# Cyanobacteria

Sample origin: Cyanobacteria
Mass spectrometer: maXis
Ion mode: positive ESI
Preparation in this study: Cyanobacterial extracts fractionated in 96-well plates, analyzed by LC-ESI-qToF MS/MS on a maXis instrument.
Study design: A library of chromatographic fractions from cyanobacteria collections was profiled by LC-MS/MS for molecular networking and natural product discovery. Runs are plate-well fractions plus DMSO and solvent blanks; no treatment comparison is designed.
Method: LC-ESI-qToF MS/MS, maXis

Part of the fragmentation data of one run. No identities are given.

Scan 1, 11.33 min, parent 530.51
81.33 (8), 120.99 (8), 158.97 (31), 226.95 (43), 227.95 (17), 228.96 (11), 240.26 (7), 243.95 (7), 267.09 (8), 277.18 (8), 284.97 (9), 294.94 (17), 326.24 (7), 343.92 (7), 344.02 (6), 362.96 (7), 364.94 (6), 395.61 (7), 400.75 (10), 461.38 (6), 499.31 (10), 528.55 (10), 530.33 (7), 530.39 (5), 530.43 (7), 530.53 (100)

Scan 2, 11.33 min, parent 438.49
112.66 (3), 143.17 (3), 147.59 (4), 186.23 (5), 214.24 (3), 216.93 (3), 242.29 (4), 253.87 (3), 271.87 (4), 301.17 (3), 304.14 (5), 333.05 (4), 338.34 (4), 371.16 (9), 372.16 (4), 373.18 (4), 385.24 (3), 409.13 (4), 433.39 (4), 436.06 (4), 438.45 (3), 438.50 (100), 438.77 (3)

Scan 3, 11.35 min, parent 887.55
158.96 (6), 226.95 (21), 243.41 (5), 294.94 (5), 362.93 (8), 430.91 (9), 459.21 (6), 460.23 (6), 473.23 (18), 474.25 (7), 487.25 (13), 503.26 (4), 515.24 (24), 516.25 (14), 517.25 (10), 519.24 (6), 534.25 (6), 547.27 (13), 549.24 (9), 575.26 (46), 576.27 (11), 577.25 (8), 577.28 (7), 591.27 (7), 593.28 (6), 594.27 (6), 609.29 (6), 610.29 (7), 633.43 (5), 775.51 (5), 869.55 (11), 870.55 (7), 871.62 (5), 885.54 (17), 887.57 (100), 887.65 (33)

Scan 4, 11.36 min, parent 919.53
226.95 (54), 255.91 (17), 287.19 (17), 302.05 (17), 362.93 (17), 423.25 (19), 441.30 (20), 447.90 (19), 473.33 (16), 473.37 (17), 480.64 (22), 503.25 (38), 506.25 (34), 507.26 (21), 514.24 (17), 518.24 (37), 519.23 (16), 531.23 (37), 533.68 (16), 535.27 (34), 536.23 (23), 552.26 (22), 578.29 (29), 591.25 (19), 592.25 (24), 608.25 (19), 609.32 (18), 622.28 (46), 623.28 (23), 625.28 (16), 701.33 (17), 702.87 (26), 808.60 (18), 915.65 (33), 917.58 (26), 919.55 (100)

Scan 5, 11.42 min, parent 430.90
94.08 (3), 113.53 (5), 124.42 (3), 124.64 (3), 155.64 (3), 157.59 (3), 158.96 (15), 160.96 (3), 184.89 (6), 191.16 (3), 205.51 (4), 226.95 (100), 227.96 (5), 228.95 (3), 228.97 (3), 248.93 (4), 293.06 (3), 294.93 (3), 296.95 (3), 311.30 (2), 318.86 (4), 320.11 (3), 320.86 (3), 321.86 (3), 362.93 (9), 389.21 (3), 397.07 (3), 400.36 (3), 409.02 (3), 427.28 (3), 428.23 (4), 428.31 (3), 429.27 (4), 429.32 (3), 429.35 (4), 429.38 (3)

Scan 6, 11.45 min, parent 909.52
124.66 (13), 224.17 (13), 226.95 (100), 227.23 (13), 227.95 (28), 232.13 (12), 237.22 (13), 362.92 (33), 417.29 (18), 430.91 (34), 461.24 (14), 493.24 (18), 498.90 (19), 531.37 (28), 532.35 (22), 566.89 (15), 576.27 (22), 577.27 (26), 631.28 (20), 632.26 (13), 634.87 (17), 643.91 (12), 644.44 (19), 662.31 (21), 702.86 (21), 712.43 (13), 770.84 (26), 771.54 (23), 776.81 (13), 904.56 (16), 905.57 (49), 906.56 (19), 906.81 (14), 907.59 (22), 909.56 (57), 909.64 (15)

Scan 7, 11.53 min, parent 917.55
62.31 (53), 158.96 (47), 202.99 (60), 226.96 (76), 279.08 (62), 291.01 (66), 303.13 (48), 352.91 (54), 430.92 (52), 492.24 (54), 500.51 (51), 506.25 (59), 515.23 (63), 515.76 (61), 519.24 (47), 531.11 (69), 532.25 (47), 533.26 (54), 551.26 (83), 563.47 (51), 589.81 (56), 591.26 (60), 604.28 (63), 605.28 (55), 675.33 (78), 701.33 (63), 718.85 (52), 787.85 (49), 789.98 (48), 830.30 (55), 859.59 (49), 902.53 (56), 913.65 (75), 914.66 (70), 915.70 (62), 917.58 (100)

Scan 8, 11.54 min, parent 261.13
52.20 (6), 58.91 (6), 61.60 (6), 71.27 (6), 128.06 (8), 147.04 (6), 172.63 (6), 178.99 (6), 196.06 (7), 214.99 (6), 219.41 (6), 221.12 (7), 230.81 (5), 233.88 (7), 259.11 (16), 259.17 (10), 261.13 (100), 261.18 (5)

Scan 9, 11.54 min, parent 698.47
58.68 (9), 90.98 (9), 126.61 (9), 158.96 (18), 226.95 (100), 252.28 (11), 264.27 (16), 276.83 (8), 280.94 (9), 292.97 (8), 294.17 (11), 294.94 (7), 303.00 (10), 312.30 (8), 343.23 (10), 352.89 (9), 362.93 (20), 420.83 (7), 430.85 (11), 430.91 (28), 431.95 (9), 498.90 (28), 554.44 (9), 558.86 (13), 561.12 (9), 566.89 (25), 569.56 (8), 611.43 (9), 632.50 (11), 633.62 (9), 634.86 (11), 664.42 (10), 695.97 (9), 698.48 (70), 698.56 (8), 698.64 (24)

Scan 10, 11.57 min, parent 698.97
158.96 (29), 225.06 (6), 226.95 (100), 294.94 (8), 311.28 (8), 311.81 (7), 351.76 (13), 353.09 (8), 362.92 (14), 363.93 (12), 398.84 (6), 401.17 (6), 411.09 (8), 420.48 (8), 426.94 (6), 429.61 (6), 430.61 (7), 430.91 (40), 431.92 (5), 447.98 (8), 462.28 (6), 498.89 (18), 529.27 (8), 566.89 (32), 567.90 (9), 578.51 (7), 614.52 (7), 634.89 (7), 648.83 (7), 663.84 (7), 675.81 (9), 691.11 (7), 695.46 (7), 698.64 (18), 698.89 (9), 698.98 (31)

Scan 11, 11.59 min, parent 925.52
181.97 (13), 226.95 (23), 263.13 (12), 294.94 (21), 301.13 (11), 302.07 (10), 362.93 (10), 371.15 (10), 498.82 (12), 501.24 (10), 515.25 (11), 524.85 (13), 530.52 (11), 537.24 (14), 540.25 (11), 566.89 (11), 597.25 (25), 598.24 (15), 611.10 (11), 624.89 (10), 682.28 (16), 683.28 (34), 684.29 (22), 783.83 (11), 785.87 (13), 790.00 (14), 879.37 (10), 881.58 (11), 906.83 (10), 908.53 (21), 922.01 (63), 922.12 (17), 923.02 (22), 923.10 (10), 923.63 (10), 925.54 (100)

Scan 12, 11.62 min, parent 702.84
47.73 (7), 141.03 (7), 158.96 (37), 198.09 (8), 226.89 (7), 226.95 (100), 227.94 (8), 227.96 (8), 265.96 (8), 289.10 (9), 294.94 (10), 329.24 (10), 346.25 (9), 361.19 (9), 362.93 (35), 363.03 (7), 363.92 (8), 368.13 (9), 430.92 (96), 446.88 (7), 498.90 (30), 499.85 (9), 499.90 (12), 501.86 (7), 506.92 (8), 536.58 (8), 566.89 (25), 567.89 (8), 620.58 (9), 633.42 (10), 635.88 (7), 650.57 (8), 698.99 (15), 699.49 (27), 700.51 (14), 701.03 (10)

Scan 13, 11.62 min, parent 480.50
116.10 (8), 132.99 (6), 175.04 (9), 175.96 (7), 226.95 (6), 228.24 (11), 229.24 (6), 242.93 (7), 243.96 (7), 256.26 (18), 276.93 (5), 301.64 (6), 326.35 (6), 355.36 (5), 371.19 (9), 413.06 (6), 433.38 (6), 447.07 (7), 463.50 (6), 464.53 (6), 475.17 (7), 478.40 (7), 478.53 (6), 480.38 (5), 480.51 (100), 480.61 (9), 480.71 (5)

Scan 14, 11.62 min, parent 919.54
132.00 (19), 175.95 (21), 226.95 (100), 277.19 (19), 294.94 (23), 362.92 (24), 430.90 (22), 479.25 (26), 503.24 (19), 504.22 (17), 515.23 (29), 551.27 (26), 552.27 (34), 562.29 (20), 563.27 (21), 566.89 (22), 589.28 (30), 591.26 (37), 592.28 (18), 592.82 (23), 597.25 (19), 639.29 (23), 675.33 (48), 676.33 (24), 677.97 (23), 678.30 (27), 683.28 (18), 719.87 (20), 770.85 (21), 826.51 (18), 832.56 (27), 855.77 (19), 901.53 (24), 917.58 (68), 917.68 (22), 919.56 (100)

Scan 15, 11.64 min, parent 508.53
81.36 (3), 121.93 (3), 158.16 (5), 158.96 (6), 163.15 (3), 184.89 (4), 188.52 (3), 200.16 (3), 226.95 (10), 256.26 (11), 257.27 (8), 257.31 (5), 268.30 (3), 284.29 (4), 284.36 (5), 299.30 (3), 308.86 (4), 312.33 (3), 360.86 (4), 393.10 (4), 439.15 (5), 442.30 (3), 449.79 (4), 464.54 (3), 471.80 (4), 489.80 (4), 490.45 (4), 492.58 (4), 504.38 (3), 505.30 (4), 505.53 (3), 506.52 (3), 506.60 (4), 508.37 (4), 508.55 (100), 508.76 (3)

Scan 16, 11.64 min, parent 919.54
75.99 (25), 86.57 (20), 158.97 (21), 226.95 (100), 323.16 (19), 362.93 (19), 378.30 (20), 384.13 (19), 460.82 (23), 503.23 (21), 506.25 (19), 507.28 (20), 546.27 (21), 551.29 (22), 553.27 (21), 563.27 (24), 578.31 (26), 583.86 (20), 589.28 (42), 591.26 (28), 592.26 (19), 604.46 (24), 644.44 (26), 648.82 (19), 660.28 (19), 675.32 (71), 676.33 (20), 683.26 (35), 771.53 (31), 789.99 (25), 832.55 (37), 885.56 (22), 886.55 (22), 901.55 (37), 917.58 (60), 919.56 (82)

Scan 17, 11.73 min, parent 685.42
99.99 (3), 151.13 (3), 158.97 (3), 160.96 (3), 226.95 (8), 271.26 (4), 294.95 (3), 320.87 (3), 329.25 (3), 345.23 (3), 358.28 (3), 367.35 (3), 410.85 (3), 430.93 (4), 447.89 (6), 451.18 (3), 510.55 (3), 566.90 (2), 602.03 (3), 618.51 (3), 621.21 (3), 624.60 (3), 645.17 (4), 648.40 (3), 653.90 (3), 670.41 (3), 670.56 (3), 682.41 (3), 682.65 (3), 685.16 (3), 685.43 (100), 685.60 (2), 685.64 (4), 685.73 (5)

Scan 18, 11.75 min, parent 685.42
49.13 (1), 158.96 (3), 207.98 (1), 216.94 (1), 226.95 (5), 234.99 (1), 299.26 (1), 336.93 (1), 344.32 (2), 362.93 (3), 385.18 (1), 403.93 (1), 413.90 (1), 446.88 (1), 447.90 (1), 455.89 (1), 466.22 (1), 466.25 (1), 479.11 (1), 507.58 (1), 508.33 (1), 554.82 (1), 575.98 (1), 619.41 (1), 620.52 (2), 634.84 (1), 650.88 (1), 654.68 (1), 680.39 (1), 683.44 (2), 683.82 (1), 685.17 (1), 685.31 (1), 685.35 (2), 685.44 (100), 685.61 (1)

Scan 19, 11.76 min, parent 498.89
58.79 (7), 61.21 (6), 64.07 (7), 88.91 (7), 90.98 (6), 116.29 (7), 158.97 (9), 166.91 (7), 173.02 (5), 222.51 (6), 226.95 (100), 227.95 (11), 228.95 (6), 242.28 (6), 245.06 (6), 294.93 (19), 320.87 (8), 362.92 (19), 362.98 (8), 364.93 (5), 430.92 (4), 434.19 (7), 445.82 (8), 448.99 (6), 458.92 (5), 495.56 (10), 495.84 (8), 496.29 (7), 496.32 (10), 496.58 (11), 496.81 (7), 497.33 (7), 498.52 (5), 499.27 (6)

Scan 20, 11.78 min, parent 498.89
66.24 (7), 127.91 (6), 158.96 (37), 159.96 (5), 193.14 (6), 226.25 (6), 226.95 (100), 227.96 (15), 228.95 (5), 229.12 (6), 291.13 (8), 292.96 (5), 294.81 (6), 294.93 (14), 298.27 (6), 320.86 (5), 359.84 (8), 362.93 (36), 363.94 (11), 364.94 (5), 372.14 (5), 397.24 (6), 397.43 (5), 401.33 (5), 404.27 (6), 429.12 (6), 477.12 (7), 492.47 (7), 493.75 (9), 495.57 (14), 496.33 (18), 496.57 (4), 496.79 (7), 497.32 (6)

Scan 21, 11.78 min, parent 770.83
53.84 (9), 108.08 (10), 122.10 (11), 158.96 (57), 226.95 (100), 228.96 (8), 230.99 (11), 241.73 (9), 255.99 (10), 263.12 (9), 294.93 (9), 298.86 (8), 298.92 (11), 343.23 (9), 362.93 (24), 364.93 (10), 384.29 (10), 430.91 (22), 449.20 (8), 474.08 (9), 476.33 (9), 496.91 (8), 498.90 (30), 566.89 (20), 567.90 (8), 592.51 (8), 601.21 (8), 604.00 (8), 634.88 (15), 635.01 (8), 637.06 (8), 692.82 (8), 722.33 (9), 728.45 (8), 770.80 (10), 770.85 (14)

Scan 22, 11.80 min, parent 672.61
133.21 (5), 137.11 (5), 158.97 (5), 203.77 (5), 226.95 (15), 227.98 (4), 263.12 (4), 298.97 (5), 314.49 (3), 348.12 (4), 362.94 (5), 368.88 (5), 399.57 (4), 404.95 (4), 426.92 (4), 430.91 (5), 431.91 (4), 450.47 (4), 467.70 (3), 472.90 (4), 498.91 (6), 516.90 (4), 533.48 (3), 540.88 (4), 566.90 (4), 583.89 (7), 602.60 (3), 625.81 (4), 669.46 (15), 669.97 (7), 670.46 (12), 670.61 (5), 670.65 (3), 670.96 (4), 672.52 (4), 672.63 (100)

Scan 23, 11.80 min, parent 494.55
135.01 (5), 158.97 (18), 161.02 (6), 195.05 (5), 200.95 (4), 208.21 (4), 225.05 (4), 226.88 (5), 226.95 (18), 242.28 (11), 250.24 (4), 265.28 (4), 270.31 (5), 294.94 (4), 311.83 (4), 340.72 (5), 351.67 (7), 362.93 (5), 398.90 (5), 429.53 (4), 454.98 (4), 460.29 (4), 460.79 (4), 464.50 (4), 478.58 (4), 485.52 (4), 492.47 (4), 493.00 (4), 494.41 (4), 494.56 (100), 494.62 (10)

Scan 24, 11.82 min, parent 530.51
79.41 (8), 151.98 (8), 158.96 (26), 190.93 (7), 198.80 (10), 200.95 (7), 226.95 (100), 228.95 (7), 278.14 (7), 285.46 (7), 289.09 (7), 295.94 (8), 298.91 (7), 320.88 (7), 322.16 (7), 360.27 (6), 362.93 (21), 404.61 (9), 445.77 (8), 447.78 (7), 456.84 (7), 468.85 (8), 472.19 (6), 481.51 (8), 488.48 (7), 490.48 (7), 493.67 (7), 496.33 (7), 497.33 (9), 498.91 (7), 523.59 (7), 525.51 (7), 527.39 (12), 528.56 (15), 530.53 (59)

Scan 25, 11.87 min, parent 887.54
158.96 (4), 226.95 (10), 419.11 (3), 459.22 (6), 473.24 (5), 487.25 (4), 513.97 (2), 515.24 (8), 517.24 (3), 533.25 (3), 534.27 (2), 547.26 (4), 548.26 (5), 566.89 (4), 575.26 (10), 576.27 (6), 592.25 (3), 593.27 (3), 594.28 (3), 595.28 (3), 608.26 (4), 609.27 (10), 632.37 (2), 633.37 (4), 799.56 (2), 809.54 (2), 810.55 (3), 811.54 (3), 827.54 (16), 828.55 (9), 829.58 (3), 855.54 (3), 869.56 (3), 885.55 (35), 887.57 (100), 887.65 (17)

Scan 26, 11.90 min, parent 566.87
51.11 (6), 56.60 (10), 64.89 (6), 69.16 (7), 134.09 (7), 158.96 (46), 159.97 (7), 171.12 (8), 204.54 (9), 226.95 (100), 227.95 (6), 255.23 (8), 256.25 (6), 268.30 (9), 270.31 (10), 284.28 (8), 294.94 (35), 295.95 (6), 304.08 (7), 306.21 (9), 347.57 (7), 362.93 (53), 363.93 (12), 368.07 (9), 420.40 (8), 430.92 (33), 443.05 (7), 464.52 (7), 510.56 (6), 522.56 (9), 523.23 (6), 564.37 (7), 564.60 (18), 566.57 (11), 566.62 (14), 566.91 (7)

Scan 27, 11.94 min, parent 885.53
158.96 (3), 210.15 (1), 226.95 (8), 362.92 (2), 430.91 (3), 459.22 (3), 488.25 (2), 503.25 (2), 515.25 (4), 516.21 (1), 516.25 (2), 532.25 (2), 537.25 (1), 541.36 (1), 547.27 (3), 575.26 (5), 576.26 (2), 583.88 (2), 593.30 (2), 609.26 (4), 610.27 (3), 660.84 (1), 744.57 (1), 776.54 (1), 825.52 (5), 826.50 (1), 826.54 (3), 827.53 (3), 828.55 (2), 829.55 (2), 855.53 (1), 857.44 (1), 863.40 (1), 881.79 (1), 885.26 (2), 885.55 (100)

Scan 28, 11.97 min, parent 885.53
226.95 (4), 228.95 (1), 362.92 (1), 391.29 (1), 420.89 (1), 430.89 (2), 430.92 (2), 433.35 (1), 459.22 (1), 460.22 (2), 473.25 (2), 487.24 (1), 488.26 (2), 514.88 (1), 515.24 (4), 517.26 (1), 519.24 (1), 531.28 (1), 548.29 (1), 549.25 (2), 559.23 (1), 575.26 (4), 576.27 (2), 590.71 (1), 594.27 (2), 609.28 (5), 775.53 (1), 797.56 (1), 825.53 (4), 826.53 (3), 827.55 (3), 828.54 (2), 854.54 (1), 870.54 (1), 883.59 (1), 885.55 (100)

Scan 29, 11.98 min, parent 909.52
158.96 (12), 226.95 (100), 253.07 (8), 261.14 (8), 268.96 (12), 362.92 (21), 430.92 (9), 432.92 (9), 447.99 (9), 461.22 (18), 472.91 (8), 494.26 (11), 498.90 (17), 498.96 (8), 520.23 (8), 521.25 (8), 523.27 (8), 539.25 (8), 555.23 (9), 563.25 (10), 564.26 (19), 566.89 (12), 566.95 (10), 576.27 (10), 579.27 (8), 603.29 (9), 634.88 (38), 657.38 (8), 663.29 (11), 702.86 (15), 770.86 (27), 807.25 (8), 905.58 (17), 906.57 (10), 907.53 (37), 909.53 (22)

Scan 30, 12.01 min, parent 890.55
158.97 (7), 226.95 (12), 277.18 (3), 277.27 (3), 294.94 (4), 414.78 (3), 430.91 (4), 459.21 (4), 487.22 (3), 515.25 (6), 549.24 (3), 566.90 (5), 575.27 (19), 576.27 (6), 577.28 (3), 609.27 (8), 610.28 (5), 611.29 (3), 619.40 (3), 797.82 (3), 827.55 (10), 857.56 (3), 860.33 (3), 880.94 (3), 885.56 (9), 886.56 (100), 887.39 (3), 887.56 (89), 887.65 (15), 887.80 (4), 888.48 (4), 888.57 (56), 888.72 (5), 888.82 (3), 890.55 (8), 890.66 (4)

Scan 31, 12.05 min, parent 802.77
128.96 (9), 158.96 (17), 184.22 (10), 226.95 (100), 242.93 (9), 245.29 (8), 266.91 (9), 294.94 (15), 295.94 (10), 310.17 (7), 322.98 (12), 348.94 (9), 362.93 (27), 364.94 (10), 384.30 (8), 424.89 (10), 430.91 (24), 430.97 (8), 440.16 (9), 445.29 (9), 456.96 (8), 460.94 (8), 463.22 (11), 498.90 (17), 529.00 (9), 531.72 (12), 564.64 (8), 566.89 (15), 624.82 (8), 633.13 (8), 692.81 (8), 735.74 (8), 799.55 (8), 800.56 (11), 800.65 (8), 802.61 (9)

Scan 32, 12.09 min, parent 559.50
59.62 (4), 100.34 (6), 139.15 (6), 158.96 (5), 162.95 (4), 216.92 (4), 217.93 (5), 218.92 (4), 219.05 (5), 226.95 (11), 284.91 (5), 289.95 (5), 330.85 (4), 336.84 (4), 354.93 (4), 365.70 (4), 407.88 (4), 420.88 (4), 421.15 (4), 461.26 (4), 475.70 (4), 475.92 (5), 486.57 (4), 488.87 (5), 516.51 (11), 519.01 (5), 526.84 (6), 540.43 (4), 555.84 (6), 557.09 (6), 557.36 (5), 557.46 (4), 559.38 (20), 559.43 (8), 559.52 (100), 559.62 (8)

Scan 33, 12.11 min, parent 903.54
158.96 (14), 226.95 (59), 227.95 (7), 294.94 (10), 362.93 (21), 430.91 (18), 487.25 (6), 492.26 (6), 493.25 (9), 498.90 (17), 505.22 (11), 515.25 (14), 519.24 (8), 520.24 (8), 547.27 (14), 566.89 (14), 575.26 (23), 576.27 (15), 591.25 (7), 593.27 (9), 606.28 (7), 607.28 (7), 623.27 (11), 624.29 (7), 634.88 (19), 635.29 (7), 660.87 (6), 661.30 (39), 662.32 (11), 702.86 (23), 770.86 (11), 871.57 (6), 900.56 (7), 901.59 (8), 903.56 (100), 903.73 (6)

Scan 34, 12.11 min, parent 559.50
148.02 (5), 163.00 (6), 217.08 (6), 218.90 (6), 226.95 (11), 305.30 (7), 309.34 (6), 352.89 (8), 354.89 (7), 357.15 (5), 362.91 (7), 362.94 (5), 410.99 (6), 420.79 (5), 420.90 (16), 432.20 (6), 438.50 (6), 447.92 (6), 470.89 (7), 497.84 (6), 516.50 (7), 517.52 (4), 518.52 (9), 521.77 (7), 543.90 (9), 554.39 (6), 556.83 (7), 557.40 (6), 559.13 (7), 559.38 (19), 559.45 (5), 559.52 (100)

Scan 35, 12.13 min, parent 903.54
158.96 (13), 179.22 (7), 226.95 (89), 294.94 (11), 315.20 (7), 362.93 (20), 420.90 (12), 430.92 (16), 431.95 (7), 460.23 (10), 493.25 (11), 498.90 (22), 515.25 (11), 519.24 (14), 520.25 (26), 547.27 (10), 563.29 (14), 566.88 (16), 575.27 (61), 576.27 (16), 593.28 (8), 606.28 (11), 624.28 (8), 634.87 (14), 635.30 (10), 660.28 (7), 661.30 (38), 662.32 (21), 663.30 (7), 702.86 (25), 770.84 (27), 838.82 (8), 838.87 (8), 886.55 (10), 901.58 (17), 903.57 (100)

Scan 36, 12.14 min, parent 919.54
90.98 (24), 96.38 (23), 226.95 (67), 243.94 (21), 267.30 (23), 292.95 (25), 294.94 (26), 296.96 (22), 430.32 (23), 430.91 (28), 476.26 (26), 489.06 (23), 515.25 (23), 528.86 (23), 531.24 (27), 532.25 (33), 535.22 (29), 551.25 (31), 555.21 (21), 562.33 (25), 564.24 (21), 578.28 (21), 591.26 (54), 640.49 (22), 659.29 (22), 676.31 (21), 677.29 (26), 677.97 (31), 737.37 (23), 787.84 (26), 851.23 (23), 901.57 (22), 904.84 (22), 916.69 (22), 917.59 (53), 919.56 (100)

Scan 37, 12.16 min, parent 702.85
61.63 (5), 156.98 (5), 158.93 (5), 158.97 (21), 159.96 (6), 221.17 (5), 226.95 (62), 226.99 (6), 227.95 (10), 294.94 (14), 311.31 (6), 334.83 (6), 346.26 (5), 346.36 (6), 362.93 (35), 363.94 (7), 383.57 (8), 383.68 (5), 407.18 (5), 411.92 (5), 430.73 (5), 430.92 (100), 431.92 (13), 432.96 (5), 488.41 (5), 498.90 (26), 499.49 (6), 537.58 (5), 551.31 (5), 566.89 (36), 634.87 (15), 699.50 (6), 699.65 (8), 700.43 (5), 702.62 (8), 702.86 (7)

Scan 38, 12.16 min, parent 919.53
158.97 (40), 226.95 (100), 228.95 (24), 242.93 (19), 294.94 (18), 325.11 (17), 355.27 (22), 362.93 (42), 365.27 (20), 381.16 (17), 392.90 (17), 447.21 (19), 461.23 (21), 501.23 (18), 503.24 (67), 504.24 (37), 531.24 (28), 551.27 (49), 552.26 (32), 553.27 (26), 563.27 (26), 566.90 (28), 573.26 (19), 591.26 (49), 593.20 (18), 651.85 (22), 659.28 (24), 677.31 (21), 791.00 (18), 875.46 (18), 877.83 (18), 902.73 (19), 915.55 (19), 916.57 (32), 917.57 (34), 919.56 (73)

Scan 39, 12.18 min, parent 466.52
84.92 (2), 87.71 (2), 97.10 (2), 157.68 (2), 158.97 (2), 189.04 (3), 216.83 (2), 219.14 (2), 226.95 (4), 242.28 (2), 260.80 (2), 263.91 (2), 265.96 (2), 282.32 (2), 285.34 (2), 330.99 (2), 349.81 (2), 352.25 (2), 393.54 (2), 416.01 (2), 422.39 (3), 423.35 (2), 441.86 (2), 461.34 (2), 463.27 (1), 463.32 (2), 464.32 (2), 464.52 (2), 466.27 (2), 466.32 (4), 466.41 (2), 466.53 (100), 466.63 (2), 466.68 (2), 466.83 (4), 466.91 (2)

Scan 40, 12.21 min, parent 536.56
104.58 (7), 122.09 (4), 149.13 (5), 153.12 (5), 193.08 (5), 226.95 (7), 227.96 (5), 256.25 (5), 270.32 (6), 271.27 (5), 282.27 (4), 284.30 (23), 301.23 (4), 325.24 (6), 329.23 (5), 330.82 (7), 360.12 (4), 372.54 (5), 431.86 (5), 438.47 (5), 438.77 (5), 447.77 (5), 464.50 (5), 465.22 (5), 482.58 (5), 495.54 (7), 496.27 (4), 503.35 (5), 504.30 (5), 520.55 (4), 533.35 (9), 533.91 (5), 534.33 (5), 534.56 (7), 536.41 (6), 536.58 (100)
